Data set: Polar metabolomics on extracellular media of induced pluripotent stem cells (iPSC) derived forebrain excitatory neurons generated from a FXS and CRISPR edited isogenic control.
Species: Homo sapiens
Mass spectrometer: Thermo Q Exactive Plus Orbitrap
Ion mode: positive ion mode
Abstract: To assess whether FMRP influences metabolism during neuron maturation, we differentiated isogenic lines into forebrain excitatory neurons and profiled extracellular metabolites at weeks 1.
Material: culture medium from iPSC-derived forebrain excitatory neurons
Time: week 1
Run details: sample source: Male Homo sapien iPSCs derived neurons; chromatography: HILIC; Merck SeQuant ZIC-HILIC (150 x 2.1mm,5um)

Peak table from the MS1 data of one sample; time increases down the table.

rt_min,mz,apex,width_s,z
7.50,194.129,2.5e4,13,-
7.53,292.035,7.7e4,19,-
7.53,149.082,6.4e4,48,-
7.53,214.942,5.0e4,19,-
7.53,84.056,4.7e4,22,-
7.55,181.061,3.0e5,12,-
7.55,83.061,2.6e5,16,-
7.55,319.093,2.0e5,12,-
7.55,212.083,1.3e5,55,-
7.55,341.075,9.5e4,15,-
7.55,82.945,7.7e4,23,-
7.55,338.082,6.2e4,10,-
7.55,133.101,4.7e4,23,-
7.55,353.207,4.6e4,38,-
7.55,186.149,4.3e4,23,-
7.55,173.092,4.1e4,9,-
7.58,169.074,1.4e5,10,-
7.58,316.100,9.0e4,13,-
7.58,180.087,5.5e4,13,-
7.58,226.107,3.7e4,19,-
7.58,150.055,2.8e4,25,-
7.58,154.980,2.6e4,12,-
7.60,248.113,1.8e5,12,-
7.60,122.071,1.7e5,26,-
7.60,402.148,1.1e5,12,-
7.60,258.097,8.5e4,12,-
7.60,184.030,5.9e4,17,-
7.60,362.155,5.9e4,13,-
7.60,194.010,3.7e4,14,-
7.60,194.137,3.7e4,17,-
7.60,153.066,3.5e4,16,-
7.60,178.086,3.2e4,20,-
7.60,132.056,3.2e4,17,-
7.60,115.059,3.1e4,13,-
7.60,141.139,3.0e4,12,-
7.62,260.124,1.2e5,13,-
7.62,230.102,9.8e4,13,-
7.62,383.217,9.3e4,32,-
7.62,175.079,8.9e4,32,-
7.62,150.077,7.6e4,61,-
7.62,129.074,5.7e4,33,-
7.62,173.916,4.5e4,19,-
7.62,275.091,3.9e4,15,-
7.62,214.107,3.0e4,13,-
7.62,160.076,2.9e4,9,-
7.62,174.080,2.9e4,13,-
7.62,118.094,2.7e4,16,-
7.62,211.996,2.4e4,10,-
7.65,71.069,4.0e5,6,-
7.65,149.023,3.6e5,171,-
7.65,122.081,3.6e5,20,-
7.65,117.068,3.2e5,6,-
7.65,155.154,2.3e5,6,-
7.65,121.087,2.2e5,7,-
7.65,470.143,1.9e5,6,-
7.65,150.058,1.2e5,6,-
7.65,308.134,8.4e4,7,-
7.65,388.342,7.4e4,22,-
7.65,141.006,7.0e4,26,-
7.65,118.092,6.9e4,23,-
7.65,137.046,6.8e4,19,-
7.65,170.117,6.1e4,48,-
7.65,147.065,6.0e4,13,-
7.65,193.122,5.3e4,16,-
7.65,188.092,5.0e4,26,-
7.65,272.185,4.5e4,14,-
7.65,174.957,4.5e4,19,-
7.65,83.086,4.3e4,26,-
7.65,152.057,3.8e4,20,-
7.65,156.138,3.6e4,16,-
7.65,184.133,3.3e4,19,-
7.65,118.046,2.5e4,9,-
7.67,137.065,9.8e4,48,-
7.67,200.007,9.0e4,14,-
7.67,338.050,8.3e4,13,-
7.67,182.033,7.5e4,28,-
7.67,212.128,6.8e4,75,-
7.67,499.057,5.5e4,10,-
7.67,715.063,5.1e4,14,-
7.67,497.059,3.6e4,12,-
7.67,238.144,2.9e4,22,-
7.70,198.011,2.1e5,19,-
7.70,246.097,9.1e4,17,-
7.70,129.055,8.6e4,15,-
7.70,165.076,8.3e4,10,-
7.70,711.069,6.8e4,12,-
7.70,177.043,6.5e4,12,-
7.70,713.066,6.5e4,9,-
7.70,240.086,6.3e4,12,-
7.70,111.044,5.9e4,13,-
7.70,444.056,5.5e4,13,-
7.70,446.054,5.0e4,13,-
7.70,83.050,4.9e4,15,-
7.70,85.029,4.6e4,9,-
7.70,101.060,4.4e4,30,-
7.70,501.054,4.0e4,9,-
7.70,179.040,3.8e4,10,-
7.70,174.994,3.7e4,19,-
7.70,152.983,3.3e4,13,-
7.70,212.066,2.9e4,9,-
